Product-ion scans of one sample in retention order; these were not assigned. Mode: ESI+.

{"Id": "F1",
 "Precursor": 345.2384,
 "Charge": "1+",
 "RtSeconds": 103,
 "msms": [[114.092,100],[228.159,58],[327.227,23],[132.102,16],[245.186,14],[227.175,9],[96.081,8],[115.095,3],[69.070,3],[55.055,3],[115.075,3],[214.144,3],[229.163,2],[101.060,2]]}

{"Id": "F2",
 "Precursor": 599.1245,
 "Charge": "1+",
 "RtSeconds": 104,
 "msms": [[153.018,100],[97.029,79],[69.034,55],[115.039,22],[85.029,21],[171.028,6],[127.039,6],[154.021,2]]}

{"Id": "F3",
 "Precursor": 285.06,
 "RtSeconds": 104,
 "msms": [[153.018,100],[69.034,29],[97.029,16],[85.029,9],[121.065,7],[224.926,5],[127.039,4],[154.022,4],[115.039,3],[55.018,3]]}

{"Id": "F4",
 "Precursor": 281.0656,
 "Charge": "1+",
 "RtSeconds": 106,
 "msms": [[153.018,100],[223.023,85],[221.044,50],[181.013,19],[193.049,13],[211.024,12],[195.029,7],[207.064,5],[263.055,4],[203.033,4],[111.044,3],[149.022,3],[231.278,3],[154.021,3],[270.079,3],[133.897,3]]}

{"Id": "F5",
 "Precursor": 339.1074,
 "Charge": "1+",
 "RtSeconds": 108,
 "msms": [[99.044,100],[109.029,72],[81.034,45],[207.065,30],[97.029,28],[127.039,20],[225.075,14],[117.070,14],[69.034,13],[114.092,13],[53.039,10],[115.039,10],[111.044,9],[55.018,9],[115.055,9],[91.055,9],[79.055,9],[107.049,5],[105.070,5],[133.065,5],[209.165,4],[93.070,4],[121.065,4],[125.023,4],[153.018,4],[163.075,3],[145.065,3],[83.050,3]]}

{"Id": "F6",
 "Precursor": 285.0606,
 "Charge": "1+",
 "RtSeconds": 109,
 "msms": [[153.018,100],[69.034,38],[97.029,24],[63.889,12],[85.029,12],[63.886,11],[224.927,8],[55.019,6],[127.039,5],[115.039,3],[171.029,2],[114.092,2]]}

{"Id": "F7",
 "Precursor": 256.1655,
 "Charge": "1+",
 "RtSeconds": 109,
 "msms": [[170.092,100],[188.103,60],[69.071,20],[256.165,16],[128.082,14],[134.956,6],[150.951,6],[110.072,5],[171.096,4],[178.946,3],[152.967,3],[196.956,2],[189.107,2],[196.144,2]]}

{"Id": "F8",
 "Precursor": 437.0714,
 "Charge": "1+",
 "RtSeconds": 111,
 "msms": [[153.018,100],[97.029,19],[154.021,12],[69.034,5]]}

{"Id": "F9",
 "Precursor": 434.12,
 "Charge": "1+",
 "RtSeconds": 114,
 "msms": [[283.060,100],[313.070,82],[284.063,38],[314.074,33],[337.070,30],[323.091,24],[309.075,18],[349.070,15],[338.074,15],[379.081,13],[324.094,12],[361.070,11],[295.060,8],[350.073,8],[310.078,8],[362.073,6],[271.059,6],[380.085,6],[351.085,6],[397.091,5],[333.075,5],[367.080,4],[398.093,4],[296.064,3],[285.067,3],[315.076,3],[352.090,3],[281.080,3]]}

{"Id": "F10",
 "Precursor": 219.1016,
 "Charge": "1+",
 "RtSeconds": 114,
 "msms": [[189.091,100],[174.067,49],[201.091,37],[219.101,36],[159.080,29],[131.085,25],[159.006,21],[157.065,20],[141.070,15],[186.067,13],[129.070,13],[192.962,12],[175.075,11],[169.065,11],[157.011,9],[134.956,9],[190.094,9],[158.073,7],[150.951,7],[61.011,5],[191.107,5],[170.072,5],[202.094,2]]}

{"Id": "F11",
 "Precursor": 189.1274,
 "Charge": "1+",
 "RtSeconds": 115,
 "msms": [[189.127,100],[171.117,72],[156.093,31],[147.117,29],[144.947,20],[145.101,19],[119.086,19],[79.022,17],[159.116,12],[147.080,10],[105.070,9],[174.104,9],[174.067,4],[131.085,4],[129.070,4],[143.086,4],[133.101,4],[161.095,3],[172.120,3],[107.086,3],[161.133,2],[91.054,2],[90.948,2],[137.012,2],[72.020,2]]}

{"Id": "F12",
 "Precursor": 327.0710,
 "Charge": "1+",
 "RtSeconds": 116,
 "msms": [[153.018,100],[97.029,60],[85.029,45],[69.034,11],[114.092,8]]}

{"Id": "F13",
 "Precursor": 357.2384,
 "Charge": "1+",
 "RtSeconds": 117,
 "msms": [[114.091,100],[228.159,24],[85.065,23],[208.133,18],[113.060,15],[132.102,11],[96.081,9],[245.186,7],[227.175,7],[190.122,6],[207.149,4],[115.076,4],[115.095,3],[69.070,2],[166.123,2],[112.076,2],[113.107,2]]}

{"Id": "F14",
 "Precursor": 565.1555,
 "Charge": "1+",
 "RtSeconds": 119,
 "msms": [[235.060,100],[153.018,63],[301.070,54],[205.049,31],[259.060,28],[283.060,27],[359.112,23],[217.049,20],[231.065,19],[245.081,18],[293.102,16],[263.091,12],[255.067,10],[317.102,7],[59.050,7],[341.102,7],[273.075,6],[236.063,6],[302.073,4],[377.121,4],[193.049,4],[195.029,3],[257.044,3],[284.063,3],[275.090,3]]}

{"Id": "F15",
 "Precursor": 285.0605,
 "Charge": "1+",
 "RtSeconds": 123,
 "msms": [[69.034,100],[153.018,92],[97.029,71],[85.029,33],[224.927,8],[127.039,7],[115.039,7],[114.091,5],[171.029,2]]}

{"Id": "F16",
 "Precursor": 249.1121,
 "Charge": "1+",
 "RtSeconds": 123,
 "msms": [[249.112,100],[159.080,77],[187.075,57],[131.086,35],[204.078,35],[189.091,29],[161.096,23],[129.070,23],[231.101,23],[157.065,19],[171.080,17],[216.078,12],[199.075,11],[143.085,9],[144.057,8],[169.076,7],[145.065,7],[221.117,7],[173.060,7],[170.072,7],[203.070,6],[141.070,6],[128.062,6],[188.081,6],[198.067,6],[175.076,5],[205.085,5],[234.089,5]]}

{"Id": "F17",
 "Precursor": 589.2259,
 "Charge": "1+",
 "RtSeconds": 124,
 "msms": [[589.225,100],[443.167,12],[397.125,10],[574.204,3],[245.722,3],[320.806,2],[344.400,2],[158.998,2],[59.964,2]]}

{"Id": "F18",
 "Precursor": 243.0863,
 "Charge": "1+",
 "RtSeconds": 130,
 "msms": [[99.044,100],[73.029,90],[81.034,19],[87.045,17],[127.039,9],[69.034,7],[53.039,5],[85.029,4],[84.960,4],[97.029,4],[57.034,3],[114.092,3],[71.050,2],[100.048,2]]}

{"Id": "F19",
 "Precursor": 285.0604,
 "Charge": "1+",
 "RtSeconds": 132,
 "msms": [[153.018,100],[69.034,25],[97.029,17],[85.029,8],[127.039,6],[55.019,4],[154.021,4],[171.029,4],[114.092,3],[115.039,3]]}

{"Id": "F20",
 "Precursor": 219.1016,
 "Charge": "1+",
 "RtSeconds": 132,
 "msms": [[189.091,100],[174.067,46],[219.102,41],[201.091,37],[159.080,29],[159.006,26],[131.085,24],[141.070,18],[169.064,17],[129.070,17],[63.937,16],[157.065,16],[157.011,16],[192.961,14],[175.075,12],[134.956,10],[150.951,10],[186.068,10],[191.106,8],[61.011,7],[152.966,7],[158.072,7],[190.094,5],[170.072,5],[63.933,4],[156.074,4],[163.076,3],[178.946,2]]}

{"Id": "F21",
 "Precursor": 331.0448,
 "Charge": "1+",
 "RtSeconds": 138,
 "msms": [[299.018,100],[331.045,59],[316.021,51],[271.024,16],[300.023,8],[114.092,6],[317.024,4],[315.014,3]]}

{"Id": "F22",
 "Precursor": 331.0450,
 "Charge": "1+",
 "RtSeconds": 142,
 "msms": [[299.019,100],[331.045,53],[316.022,48],[271.024,14],[300.023,8],[317.025,4],[315.015,3],[300.998,2],[253.014,2],[114.091,2]]}

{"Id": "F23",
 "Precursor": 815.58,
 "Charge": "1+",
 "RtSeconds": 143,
 "msms": [[815.582,100],[248.909,1],[639.480,1],[230.793,1],[280.013,1]]}

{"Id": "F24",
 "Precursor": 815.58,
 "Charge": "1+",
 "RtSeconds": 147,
 "msms": [[815.580,100],[230.258,1],[129.071,1],[213.828,1],[273.780,1]]}

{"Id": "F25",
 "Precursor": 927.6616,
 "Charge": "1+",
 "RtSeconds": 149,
 "msms": [[927.661,100],[64.508,2]]}

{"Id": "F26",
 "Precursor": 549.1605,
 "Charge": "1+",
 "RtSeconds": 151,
 "msms": [[277.107,100],[153.018,89],[247.096,31],[301.107,24],[259.096,19],[361.128,18],[379.139,15],[343.117,14],[331.117,11],[278.110,7],[315.122,5],[325.107,5],[287.128,5],[297.113,4],[275.092,3],[307.117,3],[248.101,3],[289.107,3],[154.022,2],[261.112,2],[273.113,2]]}

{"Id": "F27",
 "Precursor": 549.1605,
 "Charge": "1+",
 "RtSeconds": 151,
 "msms": [[277.107,100],[153.018,95],[247.097,31],[278.110,25],[301.107,25],[259.096,19],[361.128,16],[379.139,15],[343.118,12],[331.118,10],[154.022,9],[248.100,8],[302.110,6],[362.132,5],[260.100,5],[380.142,5],[315.122,5],[325.107,4],[344.121,4],[287.128,4],[275.091,4],[307.117,4],[297.112,3],[235.096,3],[332.121,3],[289.107,3],[273.112,2]]}

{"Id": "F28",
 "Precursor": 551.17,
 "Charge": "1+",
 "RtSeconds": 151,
 "msms": [[153.018,100],[278.110,84],[277.107,70],[154.022,37],[248.100,26],[247.096,24],[302.110,22],[279.113,20],[362.132,16],[260.100,16],[380.142,15],[259.096,14],[344.121,13],[301.107,13],[332.121,10],[155.023,9],[361.128,8],[379.139,7],[249.102,7],[343.118,6],[363.134,6],[331.117,6],[381.145,5],[303.112,5],[316.126,4],[345.123,4],[288.131,4],[326.109,4]]}

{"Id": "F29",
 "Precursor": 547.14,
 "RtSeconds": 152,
 "msms": [[277.107,100],[247.096,84],[259.096,23],[153.018,20],[114.092,14],[301.107,14],[287.091,11],[63.914,11],[275.091,10],[397.091,9],[248.103,9],[307.117,9],[278.111,7],[289.107,7],[261.112,6],[276.098,6],[343.117,6],[263.092,5],[235.096,5],[427.103,5],[258.089,5],[234.088,4],[287.127,4],[206.057,3],[271.097,3],[209.165,3],[273.111,3],[483.127,3]]}

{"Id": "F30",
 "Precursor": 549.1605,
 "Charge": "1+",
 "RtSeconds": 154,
 "msms": [[277.107,100],[153.018,76],[247.096,28],[301.106,23],[259.096,18],[361.128,15],[379.139,12],[343.117,11],[278.111,8],[114.092,7],[331.117,7],[315.122,4],[297.111,4],[325.106,4],[287.128,3],[248.101,3],[307.118,3],[275.092,3]]}

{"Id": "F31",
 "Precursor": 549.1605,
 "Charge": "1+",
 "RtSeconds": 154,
 "msms": [[277.107,100],[153.018,97],[247.096,35],[278.110,26],[259.096,23],[301.107,22],[361.128,16],[379.139,16],[343.117,13],[114.091,13],[154.021,12],[331.118,10],[248.101,8],[302.111,8],[380.139,6],[260.099,5],[275.091,5],[315.123,5],[362.130,5],[344.120,4],[297.111,4],[325.106,3],[287.127,2],[307.117,2]]}

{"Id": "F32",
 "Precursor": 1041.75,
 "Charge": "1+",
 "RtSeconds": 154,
 "msms": [[1041.748,100],[1040.745,87],[1040.291,1]]}

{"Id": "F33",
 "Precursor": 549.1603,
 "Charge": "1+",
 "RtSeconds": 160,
 "msms": [[277.106,100],[247.096,52],[153.018,35],[361.127,22],[114.092,17],[301.106,16],[287.127,15],[343.118,15],[331.117,14],[259.095,12],[379.139,11],[315.122,8],[275.090,6],[313.106,5],[278.110,5],[209.165,3],[259.059,3],[248.100,3],[217.050,2]]}

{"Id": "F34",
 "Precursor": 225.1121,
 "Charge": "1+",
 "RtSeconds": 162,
 "msms": [[169.049,100],[225.112,51],[165.054,42],[207.101,26],[165.007,24],[221.060,18],[153.054,18],[57.071,13],[137.060,12],[183.065,10],[203.049,9],[137.011,8],[85.065,7],[146.996,6],[179.106,6],[141.055,5],[170.053,4],[167.070,4],[166.058,3],[166.007,3],[179.070,3],[155.022,3],[93.070,3],[179.013,3]]}

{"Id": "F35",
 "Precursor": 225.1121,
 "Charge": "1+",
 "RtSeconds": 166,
 "msms": [[169.049,100],[225.112,49],[165.054,34],[207.101,23],[153.054,20],[57.071,12],[137.060,12],[183.065,10],[179.106,8],[85.065,7],[165.007,5],[170.053,5],[141.054,4],[167.070,4],[179.070,3],[137.011,2],[166.058,2],[99.044,2],[208.105,2]]}

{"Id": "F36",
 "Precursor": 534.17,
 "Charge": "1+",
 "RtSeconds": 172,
 "msms": [[99.044,100],[85.029,81],[534.166,53],[279.084,23],[127.039,19],[135.044,16],[81.034,14],[181.047,14],[69.034,13],[109.028,11],[161.059,11],[123.044,10],[423.127,10],[100.047,10],[375.104,8],[280.086,7],[53.039,6],[147.044,6],[424.127,6],[86.032,5],[97.029,5],[114.091,3],[173.060,3],[121.026,3],[136.047,3],[111.044,3],[177.055,2],[201.054,2]]}

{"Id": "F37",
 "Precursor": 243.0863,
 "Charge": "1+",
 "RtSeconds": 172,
 "msms": [[99.044,100],[73.029,89],[87.044,17],[81.034,14],[84.960,7],[69.034,6],[127.039,5],[97.029,5],[53.039,4],[57.034,2],[180.984,2]]}

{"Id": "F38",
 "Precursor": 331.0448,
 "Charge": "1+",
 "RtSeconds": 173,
 "msms": [[299.018,100],[331.044,59],[316.021,55],[271.023,16],[300.022,10],[315.013,7],[317.023,3]]}

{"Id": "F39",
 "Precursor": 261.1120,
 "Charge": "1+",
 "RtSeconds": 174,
 "msms": [[201.091,100],[219.101,57],[189.091,44],[186.067,12],[169.065,12],[64.896,12],[141.070,11],[192.962,10],[159.080,6],[174.068,4],[202.093,4],[64.899,4],[157.064,4],[191.107,3],[170.073,3],[131.085,3],[179.117,3],[247.152,3],[155.071,3],[103.965,2],[79.022,2],[96.938,2]]}

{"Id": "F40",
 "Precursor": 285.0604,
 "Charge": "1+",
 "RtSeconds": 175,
 "msms": [[153.018,100],[69.034,20],[97.029,13],[85.029,8],[127.039,6],[55.018,2],[115.039,2],[224.928,2]]}

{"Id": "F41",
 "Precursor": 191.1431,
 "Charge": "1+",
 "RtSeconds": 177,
 "msms": [[191.143,100],[109.101,80],[135.080,72],[173.132,54],[131.085,41],[107.086,38],[121.101,28],[150.951,28],[133.101,27],[105.963,27],[61.011,24],[149.096,17],[64.895,17],[147.117,16],[95.086,16],[93.070,15],[105.070,15],[71.050,14],[81.070,14],[145.101,14],[109.065,12],[163.028,12],[123.081,12],[146.946,11],[95.049,11],[62.019,10],[79.022,10],[168.961,9]]}

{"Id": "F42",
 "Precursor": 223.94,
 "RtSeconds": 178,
 "msms": [[62.019,100],[155.974,28],[165.006,26],[177.956,20],[165.054,15],[71.930,15],[118.925,12],[90.948,10],[93.070,10],[72.938,9],[55.935,9],[134.956,7],[150.951,7],[121.064,7],[137.012,7],[156.983,7],[136.935,7],[105.918,6],[159.946,6],[61.011,4],[178.945,4],[196.956,4],[137.963,4],[89.940,4],[151.959,3],[87.907,3],[58.066,3],[107.950,3]]}

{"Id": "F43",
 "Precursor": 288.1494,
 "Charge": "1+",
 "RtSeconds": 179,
 "msms": [[195.091,100],[288.149,76],[94.065,10],[196.095,3],[95.086,2]]}

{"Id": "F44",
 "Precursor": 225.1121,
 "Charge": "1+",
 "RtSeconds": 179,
 "msms": [[169.049,100],[225.112,59],[165.054,36],[207.101,23],[153.054,20],[165.007,19],[57.071,11],[137.059,10],[183.065,10],[85.065,8],[179.106,7],[170.052,6],[137.012,6],[141.055,4],[179.070,4],[167.070,3],[166.058,3],[155.022,3],[146.996,3],[166.008,2],[67.055,2]]}

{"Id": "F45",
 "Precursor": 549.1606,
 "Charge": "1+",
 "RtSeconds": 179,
 "msms": [[277.106,100],[247.096,46],[153.018,43],[343.117,41],[301.106,28],[287.127,26],[325.107,23],[259.096,16],[273.111,14],[235.096,9],[297.113,8],[278.109,8],[313.106,6],[344.120,5],[315.122,5],[248.101,4],[361.128,2],[302.109,2]]}

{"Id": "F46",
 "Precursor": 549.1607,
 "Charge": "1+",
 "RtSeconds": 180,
 "msms": [[277.107,100],[153.018,51],[247.096,41],[343.117,40],[278.110,27],[301.106,25],[287.127,24],[325.106,23],[273.112,15],[259.096,15],[344.120,13],[248.100,11],[297.112,9],[326.110,7],[288.130,7],[302.110,7],[315.122,6],[154.021,5],[235.096,5],[274.115,4],[271.096,3],[260.099,3],[299.091,3],[313.106,3],[361.128,3],[298.115,2],[316.125,2]]}

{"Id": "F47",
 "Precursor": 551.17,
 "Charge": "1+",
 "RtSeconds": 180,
 "msms": [[278.110,100],[277.107,86],[153.018,62],[344.121,52],[248.100,39],[247.096,38],[302.110,30],[288.131,26],[326.110,25],[154.021,24],[279.112,23],[343.117,22],[301.106,20],[287.127,19],[274.115,16],[345.123,15],[260.100,14],[273.111,13],[325.107,13],[259.096,11],[298.115,10],[249.102,8],[303.113,7],[316.126,7],[297.112,7],[327.112,6],[289.134,5],[155.023,5]]}

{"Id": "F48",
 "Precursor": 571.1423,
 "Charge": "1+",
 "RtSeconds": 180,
 "msms": [[553.132,100],[269.079,50],[329.099,35],[535.118,26],[365.100,22],[319.093,10],[295.044,9],[571.138,8],[401.120,8],[383.110,8],[153.018,7],[390.080,7],[343.118,7],[517.110,7],[247.096,6]]}

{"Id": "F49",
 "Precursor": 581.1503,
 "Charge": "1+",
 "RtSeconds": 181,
 "msms": [[277.107,100],[247.096,57],[263.091,48],[301.106,33],[234.088,30],[248.103,27],[273.112,25],[259.097,18],[343.118,18],[287.127,17],[325.107,16],[297.111,12],[235.095,9],[326.114,8],[272.103,7],[287.095,4],[262.119,4],[285.111,4],[271.096,4],[289.105,3],[231.101,3],[298.117,3],[273.083,3],[260.101,3],[315.120,3],[314.113,2],[289.072,2],[342.108,2]]}

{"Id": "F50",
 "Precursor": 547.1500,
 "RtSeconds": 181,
 "msms": [[277.107,100],[247.096,74],[301.107,44],[273.112,32],[287.127,29],[343.118,22],[325.106,17],[259.096,15],[297.112,14],[248.102,13],[234.089,12],[153.018,10],[235.097,7],[271.097,7],[313.106,6],[278.110,6],[123.008,5],[341.104,4],[275.092,4],[272.103,4],[315.122,4],[285.112,4],[302.110,4],[261.113,3],[151.003,3],[263.091,3],[245.118,3],[288.130,3]]}

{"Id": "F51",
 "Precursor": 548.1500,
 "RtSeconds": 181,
 "msms": [[277.107,100],[343.117,45],[153.018,43],[247.096,40],[301.107,28],[287.127,24],[325.107,23],[273.112,16],[259.096,14],[297.112,9],[315.122,6],[235.096,4],[271.096,3],[299.092,3],[361.128,3],[313.107,3]]}

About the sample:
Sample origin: Euphorbiaceae
MS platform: Q-Exactive Plus
Preparation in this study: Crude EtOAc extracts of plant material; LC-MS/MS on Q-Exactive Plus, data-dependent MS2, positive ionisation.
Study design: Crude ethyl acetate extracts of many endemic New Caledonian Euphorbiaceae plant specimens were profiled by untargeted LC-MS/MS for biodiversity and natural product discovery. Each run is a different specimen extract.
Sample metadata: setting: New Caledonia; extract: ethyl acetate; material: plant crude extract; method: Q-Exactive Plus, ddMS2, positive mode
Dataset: New Caledonian Euphorbiaceae part2
Repository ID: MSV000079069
